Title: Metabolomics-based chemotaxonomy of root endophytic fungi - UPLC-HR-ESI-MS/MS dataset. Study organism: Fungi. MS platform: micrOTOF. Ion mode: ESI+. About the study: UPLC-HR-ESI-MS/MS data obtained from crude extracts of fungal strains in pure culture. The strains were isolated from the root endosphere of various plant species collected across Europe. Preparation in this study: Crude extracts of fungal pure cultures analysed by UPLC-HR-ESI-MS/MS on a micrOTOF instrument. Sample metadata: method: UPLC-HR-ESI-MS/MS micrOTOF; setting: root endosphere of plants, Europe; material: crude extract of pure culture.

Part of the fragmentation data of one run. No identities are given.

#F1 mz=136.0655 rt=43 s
```
#1 118.9665 1000
#2 136.0619 553
```

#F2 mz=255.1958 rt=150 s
```
#1 105.0655 1000
#2 107.0801 875
#3 108.0484 569
#4 119.0427 861
#5 119.0843 458
#6 121.0818 958
#7 144.0891 431
#8 146.0551 931
#9 147.0700 722
#10 149.0872 528
#11 151.0478 958
#12 160.0613 653
#13 163.0644 472
#14 163.9984 764
#15 168.0163 681
```

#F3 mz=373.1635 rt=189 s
```
#1 98.0516 564
#2 98.0579 772
#3 98.0641 495
#4 107.0801 525
#5 107.0867 465
#6 129.0717 614
#7 129.0789 594
#8 141.0708 634
#9 169.0717 525
#10 170.0227 772
#11 170.0310 1000
#12 170.0393 664
#13 175.0951 525
#14 175.1035 683
#15 175.1119 475
#16 187.1541 535
#17 187.1628 525
#18 194.1077 564
#19 194.1166 574
#20 196.1482 594
#21 196.1571 624
#22 205.0259 515
#23 211.0904 673
#24 215.0956 485
#25 223.0954 574
#26 223.1049 723
#27 234.0896 683
#28 234.0993 723
#29 245.1094 525
#30 245.9852 515
#31 307.0745 634
#32 307.0856 584
#33 315.1401 475
#34 346.1989 495
#35 346.2107 693
#36 346.2225 505
```

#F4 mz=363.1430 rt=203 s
```
#1 95.0499 605
#2 111.0598 671
#3 112.0795 921
#4 112.0862 776
#5 120.0914 592
#6 133.1000 816
#7 133.1074 790
#8 163.0238 803
#9 163.0319 684
#10 166.0299 566
#11 166.0381 737
#12 171.0678 710
#13 171.0761 566
#14 173.1424 710
#15 175.0699 566
#16 175.0783 803
#17 175.0867 697
#18 175.0951 829
#19 175.1035 1000
#20 175.1119 697
#21 186.0870 579
#22 186.0956 710
#23 199.1663 684
#24 199.1752 592
#25 205.0350 908
#26 205.0441 803
#27 232.1114 816
#28 232.1211 776
#29 255.7221 724
#30 268.0551 631
#31 279.1695 566
#32 327.9633 684
#33 327.9748 855
#34 327.9863 592
#35 356.9042 855
#36 356.9162 855
```

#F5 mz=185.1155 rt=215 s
```
#1 115.0507 1000
#2 119.0843 541
#3 141.0482 812
```

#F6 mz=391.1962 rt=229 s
```
#1 107.0867 537
#2 112.0526 484
#3 115.0371 1000
#4 140.0768 884
#5 143.1149 621
#6 161.0673 726
#7 180.1398 505
#8 203.9905 547
#9 209.0560 526
#10 217.0655 726
#11 217.1590 516
#12 235.0623 705
#13 238.0220 621
#14 252.0789 442
#15 293.0918 547
#16 309.0476 568
#17 310.9934 411
#18 371.1663 474
#19 373.2002 474
#20 388.1939 453
#21 388.3817 389
```

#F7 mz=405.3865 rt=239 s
```
#1 99.0225 525
#2 99.0288 693
#3 125.0981 693
#4 132.1200 505
#5 148.0267 772
#6 161.1398 901
#7 202.9848 663
#8 218.0491 634
#9 219.0537 535
#10 224.0071 752
#11 229.1311 545
#12 242.9961 752
#13 245.0597 465
#14 269.1584 545
#15 292.1140 713
#16 303.1031 515
#17 317.2067 535
#18 333.1596 852
#19 361.1160 575
#20 402.2337 1000
```

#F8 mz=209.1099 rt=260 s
```
#1 129.0284 742
#2 162.0683 1000
#3 178.0066 581
```

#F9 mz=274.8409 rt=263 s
```
#1 95.0685 218
#2 95.0746 689
#3 95.0808 977
#4 95.0870 701
#5 95.0932 287
#6 105.0720 712
#7 109.0609 712
#8 121.0398 931
#9 121.0748 1000
#10 135.0932 540
#11 144.9978 988
#12 151.1259 517
#13 159.9810 207
#14 171.0844 712
#15 189.1666 770
```

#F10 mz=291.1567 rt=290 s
```
#1 94.9384 470
#2 94.9446 771
#3 94.9508 578
#4 94.9570 265
#5 105.0785 614
#6 128.0706 675
#7 128.9995 675
#8 130.0766 590
#9 131.0927 687
#10 134.1058 868
#11 144.0662 265
#12 147.1163 1000
#13 150.9698 385
#14 164.0147 952
#15 173.1174 530
#16 194.0723 928
#17 235.0234 639
#18 273.2480 470
```

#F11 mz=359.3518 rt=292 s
```
#1 109.0609 823
#2 109.0675 709
#3 129.1077 886
#4 129.1150 797
#5 145.0972 709
#6 145.1049 747
#7 147.1163 848
#8 147.1240 937
#9 149.0484 747
#10 149.0562 671
#11 157.1021 772
#12 157.1101 937
#13 157.1180 620
#14 159.0985 848
#15 159.1066 823
#16 172.0244 646
#17 173.0589 696
#18 174.0211 671
#19 175.0615 709
#20 175.0699 684
#21 221.0605 646
#22 221.0700 797
#23 235.0721 620
#24 235.0818 684
#25 242.0959 633
#26 245.1790 861
#27 245.1890 1000
#28 248.1315 861
#29 248.1415 696
#30 263.1076 620
#31 264.9549 658
#32 264.9653 658
#33 287.0989 747
#34 331.0993 633
#35 333.1016 684
#36 333.1132 684
```

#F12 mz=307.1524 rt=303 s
```
#1 95.0808 389
#2 95.0870 556
#3 95.0932 344
#4 106.0704 433
#5 111.0999 711
#6 115.0643 544
#7 123.0747 1000
#8 125.0555 645
#9 127.0807 667
#10 161.0673 678
#11 162.0926 667
#12 173.1341 611
#13 203.1115 578
#14 228.1324 733
#15 250.1164 656
#16 253.1792 900
#17 263.0355 422
```
